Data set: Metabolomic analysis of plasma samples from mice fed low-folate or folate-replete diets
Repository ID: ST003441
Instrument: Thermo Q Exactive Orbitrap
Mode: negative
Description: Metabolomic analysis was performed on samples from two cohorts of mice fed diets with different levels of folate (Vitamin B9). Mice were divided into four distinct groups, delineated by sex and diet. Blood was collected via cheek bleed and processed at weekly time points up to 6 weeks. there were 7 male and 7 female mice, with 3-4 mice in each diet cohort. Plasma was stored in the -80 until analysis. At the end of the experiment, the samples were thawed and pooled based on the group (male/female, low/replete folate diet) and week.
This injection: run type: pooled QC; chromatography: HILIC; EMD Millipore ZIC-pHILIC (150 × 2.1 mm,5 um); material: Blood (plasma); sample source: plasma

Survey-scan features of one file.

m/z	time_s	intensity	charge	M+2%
206.950	482	5.8e4	-	-
172.951	482	2.7e4	-	-
372.867	482	2.3e4	-	-
205.868	482	1.8e4	-	-
219.165	482	1.8e4	-	-
196.904	482	1.8e4	-	-
166.049	484	2.5e4	-	-
439.877	484	1.7e4	-	-
334.897	484	1.5e4	-	-
220.888	484	1.5e4	-	-
283.030	485	6.1e4	-	-
137.987	485	4.0e4	-	-
278.929	485	2.2e4	-	-
175.955	485	1.8e4	-	-
154.942	485	1.6e4	-	-
276.055	485	1.5e4	-	-
360.012	486	3.6e4	-	-
254.907	486	3.4e4	-	-
215.033	486	3.1e4	-	-
74.994	486	2.5e4	-	-
301.105	486	2.3e4	-	-
195.076	486	2.3e4	-	-
184.968	486	2.3e4	-	-
196.937	486	1.6e4	-	-
140.036	486	1.5e4	-	-
140.072	487	1.2e5	-	-
174.963	487	5.8e4	-	-
180.959	487	4.6e4	-	-
438.986	487	4.6e4	-	-
118.051	487	3.6e4	-	-
347.059	487	1.8e4	-	-
152.972	487	1.6e4	-	-
156.955	488	7.5e4	-	-
239.004	488	7.1e4	-	-
140.979	488	7.0e4	-	-
316.982	488	6.8e4	-	-
246.930	488	3.1e4	-	-
294.904	488	2.9e4	-	-
315.986	488	2.2e4	-	-
238.008	488	2.0e4	-	-
107.050	488	1.8e4	-	-
144.031	488	1.8e4	-	-
282.034	488	1.8e4	-	-
394.959	488	1.8e4	-	-
198.078	488	1.7e4	-	-
148.992	488	1.6e4	-	-
166.041	488	1.5e4	-	-
290.030	490	6.0e4	-	-
187.062	490	5.7e4	-	-
172.143	490	2.3e4	-	-
166.023	490	2.1e4	-	-
379.910	490	1.7e4	-	-
464.951	490	1.5e4	-	-
410.043	490	1.5e4	-	-
220.808	490	1.5e4	-	-
287.053	491	9.2e4	1	-
175.062	491	5.5e4	-	-
115.004	491	2.4e4	-	-
284.025	491	2.3e4	-	-
126.056	491	2.2e4	-	-
203.057	491	1.9e4	-	-
146.083	491	1.7e4	-	-
259.083	491	1.6e4	-	-
218.811	491	1.5e4	-	-
313.932	492	5.1e4	-	-
360.889	492	2.8e4	-	-
262.908	492	2.0e4	-	-
381.863	492	1.9e4	-	-
204.031	492	1.8e4	-	-
350.872	492	1.5e4	-	-
303.234	492	1.4e4	-	-
338.005	493	8.8e4	-	-
312.900	493	5.3e4	-	-
420.856	493	4.5e4	1	-
458.841	493	4.0e4	-	-
314.888	493	3.0e4	-	-
415.982	493	2.9e4	-	-
417.976	493	2.2e4	-	-
205.072	493	2.0e4	-	-
250.907	493	1.9e4	-	-
181.062	493	1.9e4	-	-
540.832	493	1.9e4	-	-
300.911	493	1.7e4	-	-
239.112	493	1.7e4	-	-
151.077	493	1.6e4	-	-
498.833	493	1.5e4	-	-
188.940	494	1.2e5	-	-
204.914	494	9.5e4	-	-
398.874	494	5.0e4	-	-
216.922	494	3.4e4	-	-
136.937	494	3.2e4	-	-
172.929	494	2.6e4	-	-
176.930	494	2.5e4	-	-
383.984	494	2.4e4	-	-
210.914	494	2.3e4	-	-
400.954	496	7.5e4	-	-
377.984	496	4.4e4	-	-
418.965	496	3.0e4	-	-
340.987	496	3.0e4	-	-
393.958	496	2.6e4	-	-
430.836	496	2.6e4	-	-
133.015	496	2.5e4	-	-
167.078	496	2.5e4	-	-
307.036	496	2.0e4	-	-
360.878	496	1.9e4	-	-
250.948	496	1.9e4	-	-
152.996	496	1.8e4	-	-
151.052	496	1.7e4	-	-
238.901	496	1.7e4	-	-
264.920	497	6.5e4	-	-
396.972	497	5.3e4	-	-
195.051	497	5.3e4	-	-
266.918	497	4.6e4	-	-
310.878	497	2.9e4	-	-
398.970	497	2.6e4	-	-
139.015	497	2.0e4	-	-
338.053	497	1.7e4	-	-
255.954	497	1.7e4	-	-
90.028	497	1.5e4	-	-
163.025	498	6.8e4	-	-
245.115	498	6.5e4	-	-
124.015	498	5.4e4	-	-
222.916	498	4.6e4	-	-
183.016	498	2.5e4	-	-
268.072	498	2.0e4	-	-
207.103	498	1.5e4	-	-
228.932	499	1.2e5	-	-
122.968	499	9.8e4	-	-
182.032	499	8.7e4	-	-
173.082	499	6.6e4	-	-
184.062	499	5.1e4	-	-
131.072	499	2.0e4	-	-
172.952	499	1.8e4	-	-
200.952	499	1.7e4	-	-
211.002	500	4.2e4	-	-
346.163	500	3.1e4	-	-
103.004	500	2.7e4	-	-
195.906	500	2.6e4	-	-
178.934	500	2.2e4	-	-
195.940	500	1.9e4	-	-
82.961	500	1.9e4	-	-
207.051	500	1.9e4	-	-
149.010	500	1.7e4	-	-
249.783	502	6.4e4	-	-
244.906	502	5.5e4	-	-
251.781	502	5.3e4	-	-
165.006	502	4.2e4	-	-
235.954	502	3.5e4	-	-
140.966	502	2.9e4	-	-
260.929	502	2.2e4	-	-
136.041	502	1.8e4	-	-
222.927	502	1.7e4	-	-
460.848	502	1.5e4	-	-
171.848	503	6.7e4	-	-
191.057	503	4.8e4	-	-
177.041	503	3.9e4	-	-
303.059	503	3.7e4	-	-
160.850	503	3.2e4	-	-
258.783	503	3.0e4	-	-
149.046	503	2.8e4	-	-
464.951	503	2.3e4	-	-
158.852	503	2.3e4	-	-
154.018	503	2.2e4	-	-
256.785	503	2.1e4	-	-
386.974	504	1.1e5	-	-
220.767	504	1.0e5	-	-
352.656	504	9.3e4	1	76
267.748	504	8.2e4	-	-
334.992	504	7.1e4	-	-
269.746	504	7.0e4	-	-
350.657	504	6.6e4	-	-
308.996	504	6.3e4	-	-
226.761	504	5.2e4	-	-
238.008	504	5.2e4	-	-
334.857	504	4.6e4	-	-
351.658	504	4.5e4	-	-
265.750	504	4.0e4	-	-
348.659	504	3.8e4	-	-
394.959	504	3.5e4	-	-
315.985	504	3.1e4	-	-
349.659	504	2.6e4	-	-
166.049	504	2.1e4	-	-
248.946	504	1.9e4	-	-
181.072	505	8.3e4	-	-
304.681	505	7.0e4	-	-
308.707	505	6.9e4	-	-
272.944	505	6.8e4	-	-
270.946	505	6.8e4	-	-
302.683	505	5.6e4	-	-
306.679	505	5.2e4	-	-
310.706	505	4.6e4	-	-
227.794	505	2.8e4	-	-
324.976	505	1.8e4	-	-
225.796	506	1.2e5	-	-
257.734	506	1.1e5	-	-
256.736	506	1.0e5	-	-
97.004	506	8.9e4	-	-
306.707	506	7.7e4	-	-
264.727	506	7.4e4	-	-
142.918	506	5.9e4	-	-
